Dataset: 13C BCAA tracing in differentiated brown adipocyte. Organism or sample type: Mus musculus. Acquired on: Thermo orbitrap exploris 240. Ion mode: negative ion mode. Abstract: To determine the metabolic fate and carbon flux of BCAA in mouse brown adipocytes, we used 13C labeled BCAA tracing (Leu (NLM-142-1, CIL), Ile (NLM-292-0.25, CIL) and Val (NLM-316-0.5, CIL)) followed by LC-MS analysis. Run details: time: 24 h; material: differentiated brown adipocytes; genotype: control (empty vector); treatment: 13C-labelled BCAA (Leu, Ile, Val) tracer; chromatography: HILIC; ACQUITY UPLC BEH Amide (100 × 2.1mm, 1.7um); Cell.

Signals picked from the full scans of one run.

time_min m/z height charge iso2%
4.55 151.0613 2.7e6 - -
4.55 188.0454 2.0e6 - -
4.55 132.0125 1.5e6 - -
4.59 115.0037 6.9e6 1 9
4.62 103.0401 1.5e6 1 9
4.63 89.0244 7.1e7 1 -
4.63 115.0037 6.4e6 - -
4.63 106.0502 1.3e6 1 9
4.64 107.0535 3.7e7 1 1
4.70 107.0535 4.5e6 - -
4.71 115.0037 5.9e6 - -
4.74 107.0535 1.2e7 - -
4.74 151.0613 2.6e6 - -
4.74 103.0401 1.7e6 - -
4.75 243.0623 1.5e6 1 -
4.81 89.0245 1.5e7 - -
4.84 89.0244 1.3e7 - -
4.86 89.0244 1.1e7 - -
4.86 187.0420 3.7e6 1 2
4.93 190.0722 1.5e6 1 -
4.95 146.9660 2.0e6 - -
4.96 164.0717 3.9e7 1 -
4.99 283.0785 1.6e6 1 18
5.00 89.0244 1.3e7 1 -
5.02 134.0473 1.9e6 1 -
5.06 136.1075 7.8e6 1 -
5.06 215.0329 1.8e6 1 31
5.07 130.0874 4.1e6 1 8
5.07 216.0878 1.5e6 1 -
5.11 89.0245 9.7e6 - -
5.11 217.0031 1.4e6 - -
5.14 89.0244 1.0e7 - -
5.15 281.0992 2.6e7 - -
5.15 151.0613 2.8e6 - -
5.15 459.1960 2.3e6 1 -
5.15 445.1998 2.0e6 - -
5.15 300.1067 1.2e6 - -
5.15 218.0977 1.2e6 - -
5.18 217.0031 1.4e6 - -
5.21 437.2139 5.1e7 1 3
5.21 303.0812 1.8e6 - -
5.22 202.0788 1.6e8 1 -
5.22 218.1034 1.2e8 1 1
5.22 136.1075 9.1e6 1 -
5.22 282.1025 2.9e6 1 2
5.24 254.0802 1.0e7 1 32
5.24 130.0874 3.3e6 1 -
5.24 134.0473 1.6e6 - -
5.25 89.0244 8.9e6 - -
5.27 146.9660 1.6e6 - -
5.32 89.0244 1.2e7 - -
5.32 272.0712 2.6e6 1 10
5.35 89.0244 1.3e7 - -
5.35 201.0257 1.3e6 - -
5.36 146.9660 1.6e6 - -
5.38 148.0439 2.6e6 1 4
5.39 112.9857 1.7e6 - -
5.41 289.1018 3.8e6 1 4
5.41 333.0918 1.8e6 1 4
5.41 182.0320 1.4e6 1 -
5.42 89.0245 1.3e7 - -
5.45 89.0244 1.1e7 - -
5.45 141.0170 1.9e6 - -
5.46 217.0031 2.0e6 1 1
5.50 307.1124 1.5e7 1 4
5.50 112.9856 1.7e6 - -
5.50 351.1016 1.6e6 1 -
5.60 124.0074 3.5e7 1 4
5.60 249.0221 8.6e6 1 9
5.60 499.0514 2.2e6 1 17
5.60 624.0663 1.3e6 1 18
5.61 121.0883 1.2e6 - -
5.63 146.0459 4.3e6 1 10
5.64 116.0717 3.8e6 1 -
5.64 271.0041 2.3e6 1 7
5.65 121.0885 2.8e7 1 -
5.65 180.0666 1.6e7 1 1
5.65 441.1448 1.9e6 1 -
5.65 208.9850 1.4e6 - -
5.65 385.0853 1.2e6 - -
5.67 128.0354 1.4e6 1 -
5.68 105.0193 1.2e6 1 -
5.68 76.0396 1.1e6 - -
5.70 135.0299 2.1e6 - -
5.72 120.0294 8.0e6 1 1
5.72 117.0194 1.7e6 1 -
5.74 76.0396 1.5e6 - -
5.74 75.0362 1.5e6 - -
5.75 120.0294 8.2e6 1 -
5.77 135.0299 1.2e6 - -
5.78 120.0295 7.2e6 1 -
5.78 89.0244 5.8e6 - -
5.81 287.0522 2.3e6 1 -
5.82 135.0299 6.5e6 1 1
5.83 114.0561 4.7e6 1 6
5.85 89.0244 5.4e6 - -
5.90 112.9856 1.3e6 - -
5.92 89.0244 5.2e6 - -
5.92 158.9889 2.4e6 - -
5.93 134.0473 3.1e6 1 -
5.94 142.9752 2.4e6 1 9
5.97 156.9908 2.2e8 1 7
5.97 202.0788 6.1e7 1 -
5.97 352.9444 4.2e7 1 23
5.97 450.9218 2.3e7 1 28
5.97 254.9680 1.5e7 1 16
5.97 548.8990 9.0e6 1 33
5.97 646.8762 3.6e6 1 42
5.97 408.9110 3.5e6 1 23
5.97 310.9345 3.2e6 1 22
5.97 506.8883 1.5e6 1 30
5.97 686.8113 1.4e6 1 41
6.02 89.0244 3.8e6 - -
6.05 141.0170 3.1e6 - -
6.05 112.9856 1.1e6 - -
6.12 167.0210 1.5e6 1 -
6.13 141.0170 4.1e6 - -
6.21 165.0404 2.3e6 1 1
6.27 141.0170 7.6e6 - -
6.32 108.0125 2.1e7 1 5
6.32 239.0142 1.0e7 1 9
6.32 89.0244 3.9e6 - -
6.32 192.9901 2.8e6 1 4
6.32 370.0154 2.6e6 - -
6.32 501.0176 1.5e6 - -
6.32 119.9761 1.2e6 - -
6.34 420.1179 3.8e6 1 -
6.35 88.0404 1.4e7 1 -
6.37 245.0432 6.3e6 1 -
6.37 146.9660 1.1e6 - -
6.38 158.0095 1.6e6 - -
6.38 112.9856 1.3e6 - -
6.39 170.0434 2.0e6 1 -
6.41 88.0404 7.9e6 - -
6.41 212.0653 6.8e6 1 -
6.41 130.0622 2.3e6 - -
6.41 179.0381 1.6e6 - -
6.42 141.0206 3.4e6 - -
6.42 376.0710 2.4e6 - -
6.42 294.0685 2.4e6 - -
6.42 458.0745 1.7e6 - -
6.42 141.0120 1.2e6 - -
6.44 142.0203 1.5e7 1 -
6.44 263.0126 7.7e6 1 -
6.44 127.0013 5.5e6 1 -
6.44 410.9871 4.4e6 1 -
6.44 291.0076 4.2e6 1 -
6.44 209.0044 1.6e6 - -
6.44 537.0166 1.6e6 1 -
6.44 756.0404 1.6e6 - -
6.44 750.9805 1.5e6 - -
6.44 668.9774 1.5e6 - -
6.44 791.9820 1.2e6 - -
6.45 141.0170 3.4e8 1 1
6.45 202.0788 2.1e8 1 -
6.45 305.0232 2.1e8 1 1
6.45 387.0257 1.6e8 1 2
6.45 223.0200 1.1e8 1 1
6.45 469.0291 9.9e7 1 3
6.45 551.0324 6.1e7 1 3
6.45 633.0355 3.2e7 1 4
6.45 715.0386 1.9e7 1 4
6.45 656.9968 9.1e6 1 -
6.45 574.9937 8.5e6 1 3
6.45 427.0185 7.3e6 1 3
6.45 797.0418 6.2e6 1 5
6.45 739.0000 5.8e6 1 -
6.45 509.0217 5.0e6 1 -
6.45 821.0031 4.5e6 1 -
6.45 373.0101 3.4e6 1 -
6.45 879.0449 3.3e6 1 -
6.45 615.9952 3.2e6 2 -
6.45 686.0177 2.6e6 1 -
6.45 697.9983 2.4e6 2 -
6.45 768.0208 2.3e6 - -
6.45 727.0193 2.1e6 1 -
6.45 455.0134 2.1e6 1 -
6.45 780.0016 2.0e6 - -
6.45 645.0163 2.0e6 2 -
6.45 850.0239 1.9e6 - -
6.45 862.0045 1.8e6 - -
6.45 533.9923 1.8e6 1 -
6.45 809.0226 1.7e6 2 -
6.45 838.0433 1.6e6 1 -
6.45 891.0254 1.4e6 - -
6.45 591.0250 1.4e6 1 -
6.45 575.4953 1.3e6 2 -
6.45 832.9840 1.2e6 - -
6.45 657.4985 1.1e6 2 -
6.47 345.0151 1.0e7 1 3
6.47 492.9904 4.7e6 1 -
6.47 709.9790 1.4e6 2 -
6.48 200.0541 2.5e7 1 -
6.48 118.0510 8.8e6 1 -
6.48 282.0572 6.0e6 - -
6.48 364.0597 6.0e6 - -
6.48 446.0632 4.8e6 - -
6.48 99.0063 3.6e6 - -
6.48 181.0094 3.5e6 - -
6.48 263.0973 3.5e6 1 -
6.48 528.0664 3.0e6 - -
6.48 610.0694 1.8e6 - -
6.48 141.0216 1.2e6 - -
6.49 328.9844 1.5e6 - -
6.51 118.0510 1.2e7 1 -
6.51 195.0510 6.0e6 1 -
6.51 246.9812 1.3e6 - -
6.62 74.0247 1.3e7 1 -
6.62 103.0036 3.8e6 1 5
6.62 203.0286 1.1e6 - -
6.63 74.0248 9.9e6 1 1
6.63 118.0510 8.8e6 - -
6.63 103.0037 3.4e6 - -
6.63 146.9660 1.5e6 - -
6.66 103.0037 3.3e6 - -
6.67 88.0404 2.6e6 1 -
6.69 145.0143 2.9e7 1 9
6.69 101.0244 7.0e6 1 5
6.69 117.0468 2.7e6 - -
6.70 89.0244 2.6e6 - -
6.70 73.0570 1.2e6 1 -
6.80 191.0665 2.4e6 - -
6.80 230.0395 1.3e6 1 6
6.80 227.0650 1.1e6 1 -
6.81 115.0037 2.5e7 1 3
6.81 103.0037 4.6e6 - -
6.81 71.0139 2.2e6 1 -
6.83 104.0353 1.3e6 1 -
6.84 89.0244 2.5e6 - -
6.85 103.0037 5.5e6 1 6
6.87 195.0510 3.0e6 1 1
6.89 101.0244 2.3e7 1 8
6.91 102.0278 3.9e6 1 -
6.91 117.0193 1.6e6 - -
6.94 89.0244 2.5e6 - -
6.96 117.0194 1.0e7 1 8
6.96 103.0037 4.3e6 - -
6.99 316.1168 2.8e6 1 -
7.00 89.0244 2.9e6 - -
7.00 188.0565 1.2e6 1 -
7.05 129.0194 1.7e6 - -
7.06 147.0299 2.7e7 1 9
7.07 267.0723 4.5e6 1 -
7.07 141.0170 4.2e6 - -
7.09 239.0772 2.0e8 1 2
7.09 179.0561 1.5e8 1 1
7.09 202.0788 9.1e7 1 -
7.09 174.0408 5.4e7 1 9
7.09 215.0328 1.4e7 1 37
7.09 367.1049 4.7e6 1 3
7.09 242.0518 4.6e6 1 2
7.09 359.1190 4.2e6 1 -
7.09 161.0455 4.0e6 1 -
7.09 195.0510 2.8e6 1 -
7.09 225.0617 2.7e6 1 -
7.09 154.0622 2.4e6 1 -
7.09 366.1085 1.1e6 - -
7.10 215.0519 2.9e6 - -
7.10 161.0456 2.8e6 1 -
7.10 151.0612 2.5e6 - -
7.12 231.0623 1.4e6 - -
7.15 146.0459 5.2e7 1 10
7.15 315.0812 4.9e6 1 17
7.15 128.0354 3.1e6 1 12
7.15 102.0561 2.0e6 - -
7.15 337.0632 1.7e6 1 17
7.15 261.0729 1.4e6 1 -
7.16 304.0611 2.4e6 1 11
7.17 306.0766 3.4e7 1 11
7.17 133.0142 1.4e7 - -
7.17 613.1607 1.5e6 1 23
7.19 89.0244 3.1e6 - -
7.19 328.0586 1.8e6 1 10
7.19 236.9880 1.8e6 1 3
7.20 134.0176 1.0e7 1 18
7.22 115.0037 4.2e6 1 3
7.22 132.0304 1.6e6 1 5
7.23 133.0143 1.3e8 1 3
7.23 275.0217 6.9e6 1 5
7.23 115.0037 4.1e6 1 3
7.23 89.0244 3.4e6 - -
7.23 308.9921 2.2e6 1 12
7.23 289.0179 1.8e6 1 6
7.23 274.0254 1.8e6 1 60
7.25 132.0304 3.8e6 1 2
7.32 273.0382 1.5e6 1 -
7.40 89.0244 2.6e6 - -
7.47 89.0244 2.8e6 - -
7.47 321.0876 2.4e6 1 10
7.50 110.9853 1.3e6 1 -
7.51 133.0143 1.2e7 - -
7.61 173.0091 4.2e7 1 13
7.61 129.0194 8.4e6 - -
7.61 111.0088 2.0e6 - -
7.61 85.0295 2.0e6 - -
7.61 130.0227 1.7e6 1 -
7.62 89.0244 2.9e6 - -
7.62 151.0612 2.6e6 - -
7.64 194.9275 7.9e7 1 10
7.64 202.0788 3.2e7 1 -
7.64 216.9094 2.3e6 - -
7.64 195.9269 1.2e6 - -
7.65 96.9601 3.0e7 1 5
7.65 704.0421 1.3e6 1 15
7.67 190.0349 7.8e6 1 3
7.67 606.0746 7.3e6 1 14
7.67 89.0245 2.9e6 - -
7.67 174.9374 2.4e6 - -
7.67 187.0249 1.6e6 1 -
7.71 662.1020 7.1e6 1 6
7.74 202.0788 9.4e6 - -
7.74 133.0143 6.7e6 1 -
7.75 333.0593 2.3e7 1 2
7.76 194.9059 1.6e6 - -
7.82 133.0143 5.6e6 - -
7.82 325.0349 1.4e6 1 11
7.83 210.0285 7.3e6 1 1
7.83 89.0244 2.9e6 - -
7.83 421.0641 2.5e6 - -
7.83 212.9806 2.3e6 - -
7.83 232.0105 1.2e6 1 -
7.83 78.9590 1.2e6 - -
7.85 565.0477 1.5e7 1 7
7.85 133.0143 4.2e6 - -
7.85 291.9630 1.5e6 - -
7.86 208.0454 4.5e6 1 3
7.89 445.0529 1.8e6 1 -
7.89 236.0235 1.2e6 1 5
7.90 289.0679 1.2e6 1 -
7.93 337.0826 3.5e6 1 10
7.93 89.0244 2.5e6 - -
8.00 172.9579 1.2e6 - -
8.04 426.0219 1.2e6 1 2
8.05 117.0194 2.4e6 - -
8.05 161.0091 1.3e6 1 10
8.07 208.0454 5.4e6 1 3
8.08 117.0194 2.2e6 - -
8.15 191.0197 7.1e7 1 12
8.15 202.0788 2.0e7 1 -
8.15 111.0088 1.6e6 - -
8.19 191.0229 1.3e6 - -
8.22 141.0170 1.2e6 - -
8.27 579.0273 8.5e6 1 8
8.27 292.9471 1.2e6 - -
8.32 505.9885 9.1e6 1 3
8.34 234.9415 1.5e6 - -
8.37 89.0244 3.6e6 - -
8.37 194.9058 1.1e6 - -
8.42 482.9612 3.4e6 1 5
8.42 611.1449 1.3e6 1 23
8.43 89.0244 3.8e6 - -
8.43 298.9130 1.2e6 - -
8.48 151.0612 2.5e6 - -
8.48 294.9936 1.3e6 - -
8.52 372.9703 1.3e6 1 14
8.52 314.9080 1.1e6 - -
8.57 89.0244 3.5e6 - -
8.57 155.0018 1.3e6 - -
8.59 133.0143 2.1e6 - -
8.59 141.0170 1.3e6 - -
8.63 89.0244 3.6e6 - -
8.64 194.9059 4.4e6 - -
8.64 133.0143 2.1e6 - -
8.66 193.0264 1.6e6 - -
8.70 173.1043 2.0e6 1 -
8.70 133.0143 2.0e6 - -
8.70 155.0018 1.4e6 - -
8.79 89.0244 3.5e6 - -
8.81 145.0983 1.7e6 1 -
8.81 319.0636 1.1e6 1 6
8.85 89.0244 3.6e6 - -
8.90 141.0170 1.3e6 - -
9.04 141.0170 1.4e6 - -
9.05 89.0244 3.6e6 - -
9.18 172.9579 5.2e6 - -
9.19 155.0018 1.8e6 - -
9.19 141.0170 1.4e6 - -
9.26 89.0244 3.3e6 - -
9.26 151.0612 2.8e6 - -
9.48 155.0018 1.8e6 - -
9.49 141.0170 1.4e6 - -
9.52 172.9579 6.0e6 - -
9.52 194.9059 4.0e6 - -
9.52 89.0244 3.3e6 - -
9.58 194.9059 3.8e6 - -
9.66 155.0018 1.9e6 - -
9.69 172.9579 6.0e6 - -
9.74 141.0170 1.4e6 - -
9.75 89.0244 3.3e6 - -
9.77 313.9311 1.7e6 - -
9.77 232.9791 1.2e6 - -
9.78 172.9579 6.4e6 - -
9.78 89.0244 3.5e6 - -
9.81 235.9536 2.2e6 - -
9.85 89.0244 3.4e6 - -
9.88 89.0244 3.4e6 - -
9.91 155.0018 1.9e6 - -
9.92 194.9059 3.2e6 - -
9.92 89.0244 3.2e6 - -
9.99 151.0612 3.6e6 1 -
